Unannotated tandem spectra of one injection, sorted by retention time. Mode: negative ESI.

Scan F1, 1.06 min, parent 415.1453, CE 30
strong (>30%): 78.9189
medium (5-30%): 80.9166
weak (<5%): 96.9587 301.2205

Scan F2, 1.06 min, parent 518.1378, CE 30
strong (>30%): 57.9765 78.9209 80.9191 438.1695
medium (5-30%): 160.8408

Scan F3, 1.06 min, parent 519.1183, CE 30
strong (>30%): 78.9196 437.0990 439.1135
medium (5-30%): 80.9167 244.9619 291.2350 421.0963

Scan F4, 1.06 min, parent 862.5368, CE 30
strong (>30%): 862.5485
medium (5-30%): 78.9194 766.5533 768.5668
weak (<5%): 80.9169 178.0200 303.2319 468.7120 766.5098 768.5215 780.5555 830.5817

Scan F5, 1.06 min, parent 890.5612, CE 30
strong (>30%): 890.5682
medium (5-30%): 78.9185 794.5707
weak (<5%): 80.9166 794.6194 796.5037 796.5789 862.5743

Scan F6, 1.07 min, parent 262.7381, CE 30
strong (>30%): 78.9207 80.9183 262.7407

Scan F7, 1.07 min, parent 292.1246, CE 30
strong (>30%): 79.9563 80.9162
medium (5-30%): 78.9180

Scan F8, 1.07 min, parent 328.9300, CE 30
strong (>30%): 227.0244
weak (<5%): 78.9184 80.9190 96.9653 198.8543

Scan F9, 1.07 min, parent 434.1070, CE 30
strong (>30%): 78.9180 80.9167 160.8433
weak (<5%): 298.2807

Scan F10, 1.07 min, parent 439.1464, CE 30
strong (>30%): 78.9185
medium (5-30%): 80.9177

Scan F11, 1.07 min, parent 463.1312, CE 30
strong (>30%): 78.9191
weak (<5%): 80.9164 392.1494 445.2226

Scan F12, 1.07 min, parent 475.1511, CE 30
strong (>30%): 80.9164
medium (5-30%): 78.9202 415.1693

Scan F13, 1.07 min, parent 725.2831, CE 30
strong (>30%): 557.3034
medium (5-30%): 78.9196 227.0302 303.2259 303.2375 304.2358 387.2563 601.3237 601.3466 629.4348 645.3618
weak (<5%): 80.9170

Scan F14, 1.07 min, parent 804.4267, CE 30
strong (>30%): 722.5135 730.5736
medium (5-30%): 724.5286
weak (<5%): 281.2481 303.2286 720.2173 722.4739 722.6012 725.5381 726.6436 745.5636 752.5517 754.5779 772.5331 786.5656

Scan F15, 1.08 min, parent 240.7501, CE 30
strong (>30%): 78.9201 80.9174

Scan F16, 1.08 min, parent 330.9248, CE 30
strong (>30%): 227.0221
weak (<5%): 78.9190 96.9618 200.8514 229.0292

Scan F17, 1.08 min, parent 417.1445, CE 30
strong (>30%): 80.9170
medium (5-30%): 78.9186 281.2474
weak (<5%): 255.2334 335.2211

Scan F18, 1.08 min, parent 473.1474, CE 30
strong (>30%): 78.9179 80.9173
medium (5-30%): 227.0294 255.2341 283.2892 391.2435

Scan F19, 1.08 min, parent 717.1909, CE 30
strong (>30%): 593.2237 717.1998
medium (5-30%): 78.9191 593.2388 593.2602 699.4149
weak (<5%): 80.9139

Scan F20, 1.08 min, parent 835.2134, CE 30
strong (>30%): 227.0232
medium (5-30%): 739.4976 739.5195 741.5280 753.5587
weak (<5%): 78.9131 78.9202 277.2200 739.5665 741.5599

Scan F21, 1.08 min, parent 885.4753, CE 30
strong (>30%): 885.4856
weak (<5%): 723.5155 791.5351 811.5632

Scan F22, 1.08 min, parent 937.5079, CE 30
strong (>30%): 937.5147
weak (<5%): 815.5931 863.5232

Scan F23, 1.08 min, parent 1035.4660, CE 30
strong (>30%): 1035.4666
medium (5-30%): 78.9182
weak (<5%): 80.9183 227.0229 941.4297

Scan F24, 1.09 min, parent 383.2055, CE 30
strong (>30%): 347.2597
medium (5-30%): 97.0279 365.2666
weak (<5%): 41.0032 59.0141 69.0361 80.9161 81.0338 83.0492 95.0494 99.0825 137.0600 139.0760 141.0938 151.1140 161.0957 182.8274 329.2433

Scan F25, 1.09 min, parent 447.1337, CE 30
strong (>30%): 78.9193 80.9169
medium (5-30%): 61.9884 311.2922 316.1796 387.2476
weak (<5%): 96.9569 179.1067 193.1277 227.0241 347.2630 376.1641 387.1365 387.2208

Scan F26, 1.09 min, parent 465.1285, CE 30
strong (>30%): 80.9169
weak (<5%): 78.9192

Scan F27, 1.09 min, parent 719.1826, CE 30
strong (>30%): 593.2339 719.1918
medium (5-30%): 594.2334 595.2405
weak (<5%): 78.9176 80.9158 303.2408 593.2034 637.2560 637.4492 716.8893

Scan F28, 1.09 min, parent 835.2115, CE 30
strong (>30%): 227.0227
medium (5-30%): 739.5107 741.5367 753.5441
weak (<5%): 78.9193

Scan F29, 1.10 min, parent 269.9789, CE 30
strong (>30%): 80.9175
medium (5-30%): 78.9188

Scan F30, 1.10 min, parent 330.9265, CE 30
strong (>30%): 227.0238
weak (<5%): 78.9200 96.9585 200.8524 229.0007 229.0214

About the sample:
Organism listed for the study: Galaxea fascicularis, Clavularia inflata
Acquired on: ABI Sciex 6600 TripleTOF
This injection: time: 72 h; method: HILIC, negative mode; treatment: heat stress (33 °C); material: whole coral holobiont; chromatography: HILIC; ACQUITY UPLC BEH Amide (100 x 2.1mm,1.7um)
Title: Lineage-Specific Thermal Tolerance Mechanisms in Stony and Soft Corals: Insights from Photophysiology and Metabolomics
